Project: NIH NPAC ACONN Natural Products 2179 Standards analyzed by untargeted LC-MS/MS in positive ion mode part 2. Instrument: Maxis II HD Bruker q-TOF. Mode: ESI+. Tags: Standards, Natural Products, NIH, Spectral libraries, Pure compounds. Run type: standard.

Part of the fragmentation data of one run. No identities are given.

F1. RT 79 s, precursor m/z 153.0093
m/z|norm. int. %
97.0082|100
78.9984|36
140.9792|32
90.9814|31
123.0091|28
141.0158|20
110.0182|19
104.9927|19
79.0214|17
101.0122|16
139.0014|11
123.9712|10
118.0135|10
141.9910|10
132.9696|10
143.9832|9
108.9899|7
109.0101|7
134.9471|7
94.9738|6
124.9758|6
88.9813|6
99.0148|6
120.0253|6
100.9423|6
134.9207|5
109.9633|5
116.9865|4

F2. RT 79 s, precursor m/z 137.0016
m/z|norm. int. %
95.0087|100
86.9924|66
95.9981|49
104.0132|48
77.9889|40
86.0034|30
116.0058|14
97.0050|8
95.0860|8
76.9986|8
125.1336|8
109.9965|7
125.0128|6
118.9440|5
73.9800|5
87.0446|4
78.9926|4
120.9627|4

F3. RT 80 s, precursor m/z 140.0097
m/z|norm. int. %
97.0070|100
98.9995|42
78.9978|35
124.9658|14
71.0590|13
114.9945|13
125.0119|13
88.9923|12
80.9921|9
126.9817|9
125.9720|8
122.9886|6
90.9879|6
108.9710|6
122.9606|6
127.9897|4

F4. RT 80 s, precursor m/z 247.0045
m/z|norm. int. %
159.0074|100
143.0114|65
187.0012|60
186.9273|51
171.9048|38
143.9818|34
140.9959|24
90.9033|23
168.9915|22
153.8929|22
125.0017|20
189.9158|19
168.9167|18
108.9131|17
99.0035|9
126.9231|8
125.9726|6
108.9683|5
80.9921|5
130.0376|5
97.0070|5
109.9743|5
156.1044|4
160.0128|4
79.0235|4
125.9946|4
115.9804|3
167.0058|3

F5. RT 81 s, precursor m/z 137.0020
m/z|norm. int. %
95.9978|100
104.0142|80
95.0097|79
86.9933|72
86.0041|59
77.9873|43
116.0053|21
99.0049|15
87.9970|15
87.9249|12
86.9667|12
102.9508|11
105.0124|11
107.0002|10
108.0124|9
111.0008|9
75.0697|9
119.9211|9
88.0276|8
97.0102|8
102.9989|8
78.9934|7
101.9793|6
94.9859|6
115.9762|6
76.9989|5
95.1065|5
118.9455|4

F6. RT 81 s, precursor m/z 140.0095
m/z|norm. int. %
124.9661|100
97.0076|41
99.0030|33
116.9669|25
78.9934|15
88.9899|14
107.9629|11
117.0125|11
108.9660|11
126.9777|10
110.9835|10
79.0102|9
105.9662|7
107.9302|7
109.9333|7
108.9889|4

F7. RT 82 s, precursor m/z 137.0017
m/z|norm. int. %
95.0091|100
86.9929|82
95.9995|70
104.0142|61
77.9883|50
116.0033|24
78.9923|16
100.9906|13
76.9991|12
86.0042|12
97.0016|11
80.0017|6
118.9150|4
107.9898|4
111.0237|3
102.9513|2
98.0619|2

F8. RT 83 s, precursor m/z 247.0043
m/z|norm. int. %
159.0074|100
187.0026|68
143.0117|43
143.9841|42
186.9279|37
153.8956|29
171.9044|28
168.9922|26
125.0013|21
140.9960|18
168.9172|16
90.9039|13
108.9152|11
189.9118|9
78.9960|7
186.9025|6
97.0076|6
99.0018|6
204.9402|6
173.9060|5
177.0205|5
167.0004|4
171.9759|4
125.9717|4
161.9962|4
109.9761|3
139.0013|3
203.9323|3

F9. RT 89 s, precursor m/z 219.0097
m/z|norm. int. %
159.0076|100
143.9831|49
140.9976|20
97.0082|12
99.0044|11
145.9876|7
141.9849|5
150.9584|5
157.0154|5
80.9900|5
134.9561|4
125.9748|4
179.0108|3
157.9725|3
118.0017|3
90.9793|3
152.9683|3
201.0015|2
136.9305|2

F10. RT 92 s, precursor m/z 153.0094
m/z|norm. int. %
97.0066|100
123.0077|39
118.0172|29
141.0161|23
141.9879|22
140.9793|21
104.9954|21
78.9970|21
122.9698|11
109.0129|11
108.9922|11
102.0133|10
90.9789|8
111.0226|7
138.9538|7
101.0113|7
124.9628|6
123.9798|5
150.9655|5
88.9930|5
138.9981|4
90.9471|3
106.9760|3
106.9922|3
143.0175|2
115.0169|2

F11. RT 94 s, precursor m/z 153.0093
m/z|norm. int. %
97.0070|100
104.9956|41
78.9963|40
101.0137|29
123.0076|25
140.9804|24
110.0189|24
141.0152|23
108.9899|18
150.9627|14
115.0212|14
88.9612|14
108.9610|13
104.9625|12
122.9682|10
118.0184|10
132.0141|9
138.9994|8
142.0132|8
109.0168|6
90.9347|5
106.9792|4
126.9981|3

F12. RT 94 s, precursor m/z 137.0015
m/z|norm. int. %
95.0082|100
96.0004|81
86.9926|62
104.0153|34
97.0011|22
86.0047|20
77.9854|13
86.9703|9
105.0131|9
125.0109|8
107.0021|6
108.0170|6
102.9372|6
91.9859|5
109.9845|5
118.9473|5
116.0087|5
94.0421|5
76.9982|4
87.9291|4
92.9846|3
94.9747|3

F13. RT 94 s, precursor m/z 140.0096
m/z|norm. int. %
99.0040|100
97.0066|49
125.0013|35
116.9679|34
71.9756|24
124.9731|24
101.9873|22
90.9893|19
112.0866|15
106.9594|14
110.0115|13
127.9549|13
81.0164|13
78.9952|11
111.9585|9
96.9690|8

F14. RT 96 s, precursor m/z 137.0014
m/z|norm. int. %
95.9984|100
86.9927|58
104.0140|48
95.0084|44
77.9888|36
86.0031|21
87.9938|9
116.0030|8
87.9286|7
71.0054|6
104.9600|6
78.9950|5
101.0399|5
99.0088|4
100.9796|4
107.0006|4
116.9970|4
80.0021|4
118.9185|4
102.9235|3
100.8891|3
77.1118|2

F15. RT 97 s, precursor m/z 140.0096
m/z|norm. int. %
97.0104|100
99.0022|51
124.9673|50
82.9836|26
96.9510|22
92.9913|20
90.9852|19
88.9857|17
120.9911|14
118.0198|12
106.9559|11
101.8640|11
111.0025|9
79.0158|9

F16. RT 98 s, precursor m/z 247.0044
m/z|norm. int. %
159.0062|100
187.0013|94
186.9271|63
143.9845|54
171.9030|49
90.9024|42
168.9169|39
125.0028|37
168.9938|32
143.0111|32
153.8944|30
189.9146|18
140.9959|18
126.9231|10
108.9118|9
172.9110|8
204.9384|7
161.9896|7
99.0022|6
199.0442|6
115.0002|5
169.0598|5
187.9305|5
149.0401|4
185.0124|4
144.9844|4
144.9115|4
186.8548|4

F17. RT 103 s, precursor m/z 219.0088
m/z|norm. int. %
159.0065|100
143.9838|29
140.9950|22
99.0029|9
97.0038|7
158.9527|6
161.0085|5
89.9449|5
141.9840|5
178.9514|4
82.0176|4
188.9621|4
145.9915|4
110.9824|4
119.9351|4
118.0038|4
143.9314|3
125.9702|3
157.0064|3
133.0083|3
115.0155|3
144.9728|3
97.9848|3
114.9559|3
144.9334|3
153.9268|3
162.9799|3
195.9783|3

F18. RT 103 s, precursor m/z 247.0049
m/z|norm. int. %
159.0058|100
187.0015|56
186.9276|50
171.9059|43
143.0119|40
168.9186|33
143.9827|29
168.9915|28
153.8936|23
125.0016|17
97.0060|13
189.9161|13
108.9120|12
125.9729|11
204.9395|10
161.9908|8
90.8990|8
140.9997|8
127.9893|6
79.0180|5
171.8844|5
118.9039|5
123.0027|5
109.9769|5
171.9793|4
85.0856|4
80.9912|3
166.9952|3

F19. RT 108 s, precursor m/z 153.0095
m/z|norm. int. %
97.0075|100
140.9802|25
141.0154|25
123.0067|21
110.0207|20
101.0136|19
78.9970|19
79.0212|18
141.9874|11
122.9732|11
108.9906|10
109.0092|10
138.9985|9
118.0151|9
142.9939|9
127.0124|8
90.9789|7
114.0020|5
104.9920|5
150.9564|4
138.9423|4
105.9663|4
104.9585|3
110.0445|3
99.0155|3
126.9942|3
133.9621|3
143.9915|3

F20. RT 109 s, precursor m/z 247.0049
m/z|norm. int. %
159.0072|100
186.9301|54
171.9071|53
140.9972|39
187.0000|39
168.9917|30
143.0137|29
143.9832|27
153.8936|19
168.9202|19
90.9032|10
125.0021|9
108.9127|8
189.9178|7
166.9982|7
189.9002|5
172.9062|5
204.9442|5
140.9713|4
152.8856|4
127.9821|4
125.9717|4
217.9950|4
188.0003|4
109.9732|3
187.9316|3
160.0153|3
173.8963|3

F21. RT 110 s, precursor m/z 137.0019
m/z|norm. int. %
95.0087|100
95.9992|84
86.9930|57
77.9877|37
104.0133|31
116.0063|18
96.9993|16
86.0028|14
77.0014|11
88.0000|9
125.0176|9
94.9843|7
87.9761|6
108.0129|6
87.9600|5
79.0160|5
85.0872|5
116.9939|5
101.9997|5
78.1116|4
99.9852|4
99.0054|4
88.9210|4
100.9827|3
80.0123|3
129.0046|3
118.9903|3
118.9422|3

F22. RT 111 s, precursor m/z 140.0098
m/z|norm. int. %
97.0078|100
99.0041|47
110.0164|27
104.9624|20
124.9660|19
80.9915|17
127.9899|14
127.9515|12
119.0172|12
122.9724|11
94.9803|11
86.0039|10
88.9890|10
78.9922|10
113.0069|10
129.9649|10
117.0177|9
125.1097|9
126.9792|9
115.0183|8
125.9760|8
97.9919|8
120.0231|7
101.9923|7
79.0199|7

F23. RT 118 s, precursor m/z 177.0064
m/z|norm. int. %
95.0094|100
104.0140|56
116.0062|28
96.0062|28
86.0032|22
117.0036|12
86.9965|11
105.0118|11
125.0088|10
97.0055|10
118.0022|9
147.0077|6
77.9896|5
108.9944|5
91.0552|4
126.0067|4
87.9937|4
146.0062|3
94.9870|3
99.9844|3
174.9884|3
106.9996|2
76.9962|2
158.9943|2
136.9586|2
99.0057|2

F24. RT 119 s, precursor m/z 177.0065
m/z|norm. int. %
95.0088|100
104.0146|39
86.0033|25
96.0059|24
116.0062|18
86.9940|15
117.0026|15
125.0110|10
97.0010|8
76.9982|7
105.0075|6
118.0015|6
147.0047|6
146.0062|5
108.9934|4
126.0090|4
87.9911|4
77.9907|3
174.9856|3
94.9842|3
99.0074|2
107.9893|2

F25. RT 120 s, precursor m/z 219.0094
m/z|norm. int. %
159.0073|100
143.9834|83
140.9947|32
143.9282|21
145.9807|16
219.0111|10
161.9966|9
99.0050|9
110.9803|7
168.9551|6
127.0571|6
158.9514|6
107.0001|5
140.0096|5
78.9970|5
119.0860|5
140.9469|5
97.0038|4
196.9107|4
77.0352|4
120.9864|4
120.9426|4
125.9721|4
96.0085|3
142.9754|3
214.0726|3
160.0148|3
92.0579|3

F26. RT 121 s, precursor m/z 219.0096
m/z|norm. int. %
159.0066|100
143.9832|33
158.9522|15
140.9973|11
97.0050|9
98.9966|7
219.0085|6
78.9975|6
84.9578|5
143.9309|5
192.9614|5
160.0095|5
125.9712|4
145.9747|4
152.9664|4
103.0248|3
200.9966|3
149.9765|3
182.1015|3
163.9901|3
161.0101|3
122.9841|2
121.0637|2
143.9600|2
139.0009|2
117.9531|2
129.9120|2

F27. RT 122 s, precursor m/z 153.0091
m/z|norm. int. %
97.0076|100
78.9957|39
141.0162|30
140.9780|19
139.0013|17
101.0147|15
122.9672|10
118.0149|9
79.0191|9
107.9574|8
110.0202|8
104.9593|8
124.9905|8
106.9971|7
87.1199|6
88.9908|6
132.0175|6
90.9767|6
104.9961|6
108.9571|5
87.9128|5
108.9894|5
88.9732|4
106.9752|4
114.9958|3
123.0082|3
115.0222|3
123.9796|3

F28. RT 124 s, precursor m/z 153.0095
m/z|norm. int. %
97.0075|100
78.9964|74
118.0169|64
141.0160|33
109.0122|29
123.0100|23
110.0172|22
108.9905|20
139.0035|19
115.0159|18
141.9885|17
140.9818|14
101.0122|11
104.9963|9
122.9696|8
142.9963|7
72.9872|7
109.9608|6
90.9797|6
120.9415|5
88.9593|5
121.9993|5
88.9919|5
109.9895|5
143.9655|4
79.0200|4
118.9277|4
74.9296|4

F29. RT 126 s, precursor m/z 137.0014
m/z|norm. int. %
86.9915|100
95.0088|93
95.9989|74
104.0147|64
86.0052|33
116.0057|24
77.9854|17
97.0020|15
107.9904|7
109.0034|6
105.0056|5
118.9470|5
113.0180|4
95.0332|4
87.9926|4
86.8800|4
80.8994|3
86.0771|3
116.9973|3
109.9900|3
86.9681|3
90.0441|3
115.9299|3
77.9317|3
87.0208|2
87.9258|2

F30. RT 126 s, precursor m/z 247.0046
m/z|norm. int. %
159.0071|100
186.9280|70
187.0022|61
171.9048|61
143.0123|51
168.9178|31
143.9819|30
168.9932|26
153.8940|21
125.0012|20
90.9033|16
140.9972|15
126.9236|8
108.9142|7
204.9382|6
97.0061|6
189.9108|6
99.0027|6
173.9019|5
125.9706|4
187.9289|4
171.9739|4
109.9810|4
91.9072|3
127.0242|3
123.9487|3
127.9887|3
148.0596|3

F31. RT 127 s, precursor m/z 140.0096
m/z|norm. int. %
97.0066|100
99.0011|86
78.9963|77
110.0087|20
124.9639|19
108.9736|16
116.9983|12
90.9906|11
80.0210|11
69.9878|10
80.9924|10
106.9539|10
101.9951|9
110.9960|8
131.9979|8
129.9692|8
127.9110|7
88.9929|6
126.9824|6
92.9724|6
120.9893|6
122.9967|6
123.9778|5
88.9767|5
135.9538|4
124.0199|4
137.9478|3

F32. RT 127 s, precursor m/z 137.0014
m/z|norm. int. %
86.9922|100
95.9985|79
104.0145|55
95.0087|54
86.0030|51
77.9880|15
97.0047|12
116.0057|12
125.0090|11
87.9977|7
98.0050|6
99.0061|5
99.9877|5
90.0000|5
87.9276|5
78.9886|4
93.0775|4
117.9962|3
118.9481|3
93.1139|3
76.9984|3
108.9987|3
79.0216|3
129.0002|2
95.0517|2
110.0143|2
101.0663|2
109.9593|2

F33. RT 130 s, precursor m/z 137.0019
m/z|norm. int. %
95.0099|100
86.9931|86
95.9994|68
104.0156|37
86.0029|24
116.0051|23
77.9879|13
96.9996|8
87.9263|7
71.0071|5
125.0110|5
120.9603|4
107.9962|4
99.0044|3
87.9945|3
105.0026|3
126.0110|3
113.0136|3
80.0105|2
119.1002|2
78.0445|2

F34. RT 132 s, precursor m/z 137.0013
m/z|norm. int. %
95.9984|100
86.9927|65
95.0098|64
104.0139|44
86.0044|18
116.0073|14
125.0112|11
77.9873|9
90.9494|6
71.0078|5
120.9651|5
102.9541|5
87.9302|4
88.0011|4
86.9228|4
76.9950|4
105.0186|3
100.9851|3
120.0084|3
78.9875|3
104.9998|3
111.0049|3
94.9452|2
97.0061|2
134.9790|2
129.9398|2

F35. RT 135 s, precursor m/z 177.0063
m/z|norm. int. %
95.0087|100
104.0138|53
86.0020|42
96.0067|36
116.0050|28
86.9962|21
105.0121|19
117.0023|12
125.0118|12
97.0038|10
118.0009|9
126.0082|9
87.9959|8
147.0045|7
91.0529|7
146.0070|5
107.9935|4
77.9931|3
76.9967|3
107.0013|3
78.9919|3
174.9854|3
79.0190|3
118.9930|3
108.9953|3
137.9971|2
88.9917|2

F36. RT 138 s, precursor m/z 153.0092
m/z|norm. int. %
97.0090|100
141.0161|60
101.0140|40
78.9948|35
123.0063|28
140.9784|25
109.0112|22
106.9760|22
118.0158|21
138.9995|20
92.0100|19
141.9898|18
110.0180|18
104.9589|15
74.9297|14
132.0152|12
90.9448|12
131.0202|11
78.9740|10
104.9933|9
89.9035|9
142.9917|8
104.9752|7
108.9754|7
82.0074|7
72.9415|7
122.9685|6
105.9149|6

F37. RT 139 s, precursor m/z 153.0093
m/z|norm. int. %
97.0080|100
101.0159|38
140.9792|37
132.0147|28
141.0174|27
104.9940|21
78.9956|21
123.0084|21
109.0131|17
106.9726|16
118.0151|13
108.9921|12
141.9873|10
110.0166|10
90.9798|7
122.9661|7
79.0225|6
124.9934|6
104.9561|6
98.0119|6
96.9777|5
87.9054|4
150.9529|4
110.0523|4
127.0009|4
74.9286|4
84.9482|4
142.9944|3

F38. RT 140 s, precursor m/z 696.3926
m/z|norm. int. %
696.3997|100
498.3246|36
88.0749|33
516.3314|33
499.3139|19
112.0755|16
156.1006|16
678.3990|16
517.3355|12
480.3098|9
534.3424|9
660.3862|8
159.1176|8
189.1270|7
661.3712|7
481.3136|7
86.0956|6
105.0699|6
351.2269|6
662.3689|6
182.1196|6
137.0973|5
456.3059|5
642.3724|5
138.0923|5
314.2164|5
535.3441|5
113.0778|5

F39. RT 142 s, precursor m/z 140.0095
m/z|norm. int. %
99.0038|100
97.0071|76
124.9626|34
78.9965|17
88.9922|16
76.9630|15
80.9904|14
123.9825|13
118.9830|13
125.0009|13
125.0499|9
117.0095|9
111.0074|8
106.9546|8
90.9822|8
88.9576|8
124.0055|7
108.9978|7
78.9588|7
137.9436|6
97.9926|6
122.9653|5
110.9815|5
120.9814|4
108.9709|4
109.9776|4

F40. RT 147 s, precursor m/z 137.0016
m/z|norm. int. %
86.9918|100
95.0094|98
104.0153|77
95.9990|73
86.0038|47
77.9847|28
76.9979|18
105.0043|17
125.0123|16
87.9952|16
108.0104|9
96.9986|8
116.0050|8
100.9379|5
106.8773|5
91.9712|5
118.9518|4
99.9879|4
99.0070|4
110.0208|4
107.0016|3
78.0754|3
93.1045|3
78.0117|3
103.9246|3
70.9814|2
120.9525|2

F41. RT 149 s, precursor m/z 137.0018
m/z|norm. int. %
95.0096|100
86.9931|72
104.0147|59
95.9986|58
116.0079|28
86.0044|27
77.9860|26
76.9998|11
105.0084|7
99.0070|4
86.9177|4
96.0442|4
80.9201|4
102.9492|4
103.0081|4
84.9346|4
120.9626|3
87.9982|3
100.9800|3
84.0708|3
108.0080|3
87.1208|3
101.0099|3
108.9807|3
74.0127|2
97.0089|2
98.9477|2
95.9232|2

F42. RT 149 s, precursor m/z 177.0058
m/z|norm. int. %
95.0089|100
104.0142|46
96.0029|23
86.0034|20
116.0053|18
86.9992|16
97.0029|11
117.0042|10
117.9999|8
87.9953|7
125.0114|7
147.0048|7
105.0129|7
106.9994|5
126.0088|5
91.0568|5
77.9892|5
108.9954|5
146.0077|4
76.9973|3
78.9882|3
118.9982|2
159.0101|2

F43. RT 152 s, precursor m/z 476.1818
m/z|norm. int. %
314.0735|100
313.0708|90
315.0496|81
268.0383|26
389.1627|23
237.0267|23
255.0638|21
350.1608|18
229.0492|18
359.1670|17
368.1738|17
298.0502|16
359.6707|15
283.0633|15
398.1719|15
217.0553|13
257.0821|13
360.1783|12
278.1367|12
232.0906|12
369.1797|12
171.0026|12
128.9953|11
153.0173|11
187.0778|11
284.0533|11
134.9948|11
287.1356|10

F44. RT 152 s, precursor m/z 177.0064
m/z|norm. int. %
95.0093|100
104.0133|52
86.0042|29
96.0058|22
117.0040|21
116.0058|17
97.0082|14
86.9945|14
125.0107|12
118.0015|11
105.0131|9
147.0051|9
146.0071|7
126.0076|6
108.9969|5
119.9908|4
76.9995|4
87.9964|4
107.0024|4
99.9921|4
138.0025|3
106.0109|3
77.9883|3
88.9968|3
97.9961|3
119.0021|2
85.9802|2

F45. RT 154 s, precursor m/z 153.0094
m/z|norm. int. %
97.0077|100
123.0064|38
110.0186|25
79.0191|20
132.0128|19
104.9960|18
140.9776|15
108.9902|14
141.0155|12
118.0169|11
124.9878|11
139.0033|10
101.0127|10
78.9960|10
90.9735|9
88.9924|7
123.1182|7
120.9403|7
123.9754|6
106.9789|5
125.9558|5
109.0120|5
90.9572|5
136.9376|5
122.9377|5
127.9682|4
137.0252|4
123.0811|3

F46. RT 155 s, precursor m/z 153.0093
m/z|norm. int. %
97.0070|100
109.0112|39
79.0186|36
132.0135|32
140.9780|32
123.0074|32
101.0133|21
110.0204|20
141.9902|19
78.9953|17
92.0091|17
139.0002|15
143.9635|11
114.9928|11
123.9822|10
106.9896|9
118.0209|9
104.9929|9
93.0069|8
89.9019|8
90.9478|7
115.0209|6
137.9507|6
142.9969|5
72.9299|5
120.9881|5
90.9798|5
107.9447|5

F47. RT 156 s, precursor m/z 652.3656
m/z|norm. int. %
652.3734|100
136.0619|63
137.0651|4
499.3107|4
165.0917|4
634.3665|3
139.0765|3
111.0805|2
145.1019|2
183.1022|2
500.3069|2
113.0600|2
171.1192|2
616.3542|2
151.1103|1
189.1273|1
315.1949|1
161.0968|1
369.2129|1
341.2098|1
147.1172|1
109.1004|1
481.2975|1

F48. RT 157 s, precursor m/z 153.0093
m/z|norm. int. %
97.0084|100
123.0093|49
141.0157|45
101.0159|33
108.9894|18
140.9807|17
141.9898|16
104.9966|16
109.0106|16
79.0218|15
141.9762|13
142.9943|12
90.9814|10
78.9968|10
139.0031|10
137.0250|9
97.9973|8
79.9983|8
110.0160|7
106.9743|7
92.0067|7
118.0158|7
104.9605|6
72.9372|6
122.9565|5
140.9618|5
123.9686|4
107.9133|4

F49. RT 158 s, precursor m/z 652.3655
m/z|norm. int. %
136.0619|100
97.0606|16
139.0803|15
147.0537|15
387.2169|12
223.1537|12
634.3604|12
113.0978|11
380.1713|11
285.0823|11
111.0846|9
149.0984|9
181.0630|9
281.1718|8
265.0684|8
284.0771|8
113.0615|8
124.0081|8
387.0427|8
121.0262|8
213.1074|8
616.3613|8
119.0821|8
121.0988|8
267.0655|8
466.0990|8
204.1144|8
274.1927|7

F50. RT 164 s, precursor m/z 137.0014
m/z|norm. int. %
95.0089|100
86.9927|82
95.9983|68
104.0146|41
77.9880|26
116.0066|25
86.0035|19
96.9997|8
87.9980|7
108.0093|6
105.0037|5
79.0197|5
96.0675|5
125.0099|5
117.9991|3
107.1158|3
77.9725|3
78.0134|3
97.9953|3
74.9741|3
78.9984|3
84.9568|3
71.0069|3
87.9193|3
108.9964|3
122.0361|3
76.9968|2
104.1387|2

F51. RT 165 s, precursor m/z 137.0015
m/z|norm. int. %
95.9990|100
95.0085|87
86.9929|72
104.0149|60
86.0039|50
77.9880|23
116.0082|20
87.9987|16
97.0038|11
125.0108|10
74.0112|7
76.9989|5
87.9275|5
108.0101|5
86.0283|5
78.9919|4
90.0016|4
99.0075|4
78.0121|4
108.9928|4
105.0159|3
106.0062|3
95.9775|3
70.9792|3
72.9338|3
94.8725|3
102.9521|3
